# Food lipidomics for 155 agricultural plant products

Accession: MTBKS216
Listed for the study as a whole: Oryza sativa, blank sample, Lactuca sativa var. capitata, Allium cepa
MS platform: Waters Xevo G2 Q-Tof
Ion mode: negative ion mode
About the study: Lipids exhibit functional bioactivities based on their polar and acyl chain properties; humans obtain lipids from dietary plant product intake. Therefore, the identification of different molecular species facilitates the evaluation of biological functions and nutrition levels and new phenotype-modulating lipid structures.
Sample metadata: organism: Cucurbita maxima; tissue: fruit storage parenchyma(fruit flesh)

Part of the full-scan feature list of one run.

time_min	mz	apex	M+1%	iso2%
7.73	697.475	4.3e2	-	-
7.73	187.940	2.7e2	-	-
7.73	261.896	2.6e2	-	-
7.74	673.481	3.9e2	-	-
7.74	148.052	3.8e2	-	-
7.74	221.840	2.8e2	-	-
7.75	696.468	3.4e2	-	-
7.75	1092.907	2.5e2	-	-
7.75	693.451	6.6e2	-	-
7.77	199.805	4.6e2	-	-
7.77	144.878	2.7e2	-	-
7.77	732.442	2.4e2	-	-
7.77	136.052	2.2e2	-	-
7.77	1145.890	6.6e2	-	-
7.77	1146.873	2.6e2	-	-
7.78	691.441	6.5e2	-	-
7.78	737.441	3.6e2	-	-
7.78	322.717	3.8e2	-	-
7.79	199.809	2.9e2	-	-
7.79	694.469	2.8e2	-	-
7.79	486.271	2.3e2	-	-
7.79	485.277	2.2e2	-	-
7.79	100.931	5.2e2	-	-
7.81	180.841	7.6e2	-	-
7.81	219.843	4.1e2	-	-
7.81	158.975	2.4e2	-	-
7.82	157.934	2.6e2	-	-
7.82	130.040	2.6e2	-	-
7.82	245.951	2.2e2	-	-
7.82	134.035	2.5e2	-	-
7.82	969.789	2.3e2	-	-
7.83	195.813	4.5e2	-	-
7.83	485.285	4.2e2	-	-
7.83	697.489	2.6e2	-	-
7.83	732.448	2.4e2	-	-
7.84	321.969	2.8e2	-	-
7.84	694.464	3.4e2	-	-
7.85	698.485	2.3e2	-	-
7.85	1170.905	3.2e2	-	-
7.86	692.431	2.2e2	-	-
7.87	124.050	2.6e2	-	-
7.87	697.481	2.8e2	-	-
7.87	695.470	4.4e2	-	-
7.87	100.934	3.6e2	-	-
7.87	732.434	2.3e2	-	-
7.88	158.977	5.4e2	-	-
7.88	754.420	4.0e2	-	-
7.88	969.773	2.3e2	-	-
7.89	672.476	4.1e2	43	-
7.89	320.714	2.6e2	-	-
7.89	695.453	5.4e2	-	-
7.90	692.444	3.0e2	-	-
7.91	767.419	2.9e2	-	-
7.92	180.843	6.3e2	-	-
7.92	320.719	4.2e2	-	-
7.92	769.415	3.4e2	-	-
7.92	695.470	5.4e2	-	-
7.92	144.885	3.3e2	-	-
7.92	158.977	3.0e2	-	-
7.93	197.810	6.5e2	-	-
7.93	106.041	3.8e2	-	-
7.93	692.436	4.1e2	-	-
7.94	195.810	7.0e2	-	-
7.94	255.822	2.5e2	-	-
7.94	322.718	5.7e2	-	-
7.95	199.804	3.9e2	-	-
7.95	697.477	5.4e2	-	-
7.95	691.443	4.6e2	-	-
7.97	670.451	7.7e2	-	-
7.97	144.882	2.9e2	-	-
7.97	694.447	2.6e2	-	-
7.98	245.949	3.4e2	-	-
7.98	322.718	3.3e2	-	-
7.98	144.884	3.1e2	-	-
7.98	158.975	2.9e2	-	-
7.99	197.806	7.2e2	-	-
7.99	691.433	5.9e2	-	-
7.99	123.057	3.7e2	-	-
7.99	187.942	2.3e2	-	-
8.01	673.476	3.2e2	-	-
8.02	320.714	2.3e2	-	-
8.02	137.008	2.6e2	-	-
8.02	219.847	2.8e2	-	-
8.02	485.281	2.3e2	-	-
8.03	195.810	6.1e2	-	-
8.03	136.050	2.2e2	-	-
8.04	162.838	3.4e2	-	-
8.04	694.450	2.2e2	-	-
8.05	134.035	3.7e2	-	-
8.05	199.806	3.2e2	-	-
8.05	158.977	2.3e2	-	-
8.05	144.884	4.9e2	-	-
8.05	754.425	3.5e2	-	-
8.05	106.041	2.8e2	-	-
8.05	696.485	2.5e2	-	-
8.06	148.050	3.0e2	-	-
8.06	169.880	2.2e2	-	-
8.07	672.462	4.3e2	-	-
8.07	691.432	6.7e2	-	-
8.08	123.055	3.2e2	-	-
8.08	195.814	4.3e2	-	-
8.08	130.038	2.5e2	-	-
8.09	695.459	7.6e2	40	-
8.10	697.485	4.4e2	-	-
8.10	174.958	5.3e2	-	-
8.10	692.432	2.8e2	-	-
8.10	157.930	2.3e2	-	-
8.10	670.460	6.7e2	-	-
8.10	134.037	2.7e2	-	-
8.10	219.848	2.6e2	-	-
8.10	485.278	2.5e2	-	-
8.11	320.720	2.4e2	-	-
8.12	100.932	5.0e2	-	-
8.12	144.879	4.8e2	-	-
8.12	187.943	4.6e2	-	-
8.12	106.042	3.8e2	-	-
8.13	195.813	6.5e2	-	-
8.13	672.474	5.2e2	-	-
8.13	139.007	2.8e2	-	-
8.13	158.980	3.0e2	-	-
8.14	182.841	3.6e2	-	-
8.15	691.435	5.5e2	-	-
8.15	142.882	4.2e2	-	-
8.16	324.717	6.8e2	-	-
8.18	226.896	2.4e2	-	-
8.18	219.843	3.7e2	-	-
8.18	320.719	3.0e2	-	-
8.19	789.404	4.1e2	-	-
8.19	673.479	2.3e2	-	-
8.19	195.810	5.1e2	-	-
8.19	692.440	3.1e2	-	-
8.20	133.046	2.2e2	-	-
8.20	127.051	2.9e2	-	-
8.20	158.974	2.6e2	-	-
8.21	197.808	7.2e2	-	-
8.21	430.625	4.2e2	-	-
8.22	123.058	2.6e2	-	-
8.23	144.883	4.7e2	-	-
8.23	324.718	2.9e2	-	-
8.23	187.945	4.8e2	-	-
8.23	322.715	3.7e2	-	-
8.23	673.489	4.3e2	-	-
8.24	219.847	5.0e2	-	-
8.24	695.469	5.8e2	-	-
8.24	199.806	4.2e2	-	-
8.25	106.040	3.4e2	-	-
8.25	127.054	2.6e2	-	-
8.26	692.452	3.1e2	-	-
8.26	197.806	6.7e2	-	-
8.26	221.839	3.4e2	-	-
8.26	255.821	3.1e2	-	-
8.26	146.878	2.4e2	-	-
8.27	694.461	3.7e2	-	-
8.28	144.881	3.7e2	-	-
8.28	187.941	2.4e2	-	-
8.28	322.714	2.8e2	-	-
8.30	695.466	7.1e2	-	-
8.30	219.847	3.8e2	-	-
8.30	692.436	2.4e2	-	-
8.31	142.882	4.6e2	-	-
8.31	134.034	2.7e2	-	-
8.31	672.474	4.5e2	-	-
8.31	124.050	3.8e2	-	-
8.31	791.431	3.2e2	-	-
8.32	324.714	2.4e2	-	-
8.32	694.460	2.3e2	-	-
8.32	789.411	3.0e2	39	-
8.32	318.712	2.9e2	-	-
8.32	182.836	2.3e2	-	-
8.33	221.839	3.1e2	-	-
8.33	697.493	4.5e2	-	-
8.33	727.396	4.4e2	-	-
8.33	125.035	4.1e2	-	-
8.33	142.886	3.5e2	-	-
8.33	199.802	3.5e2	-	-
8.34	767.418	3.4e2	-	-
8.34	698.492	3.4e2	-	-
8.34	255.819	2.2e2	-	-
8.35	142.883	5.6e2	-	-
8.35	199.804	4.4e2	-	-
8.35	320.717	4.1e2	-	-
8.36	693.446	5.1e2	-	-
8.36	124.053	2.4e2	-	-
8.36	673.493	3.0e2	-	-
8.36	187.944	2.8e2	-	-
8.36	219.842	2.6e2	-	-
8.36	670.450	5.3e2	-	-
8.36	123.058	3.2e2	-	-
8.37	107.025	2.7e2	-	-
8.38	485.283	5.7e2	-	-
8.38	187.943	4.7e2	-	-
8.38	696.466	2.2e2	-	-
8.39	134.035	2.6e2	-	-
8.39	732.451	4.7e2	-	-
8.40	320.723	3.4e2	-	-
8.41	144.883	6.7e2	-	-
8.41	219.846	3.3e2	-	-
8.41	699.487	2.4e2	-	-
8.42	142.882	5.3e2	-	-
8.42	182.834	2.2e2	-	-
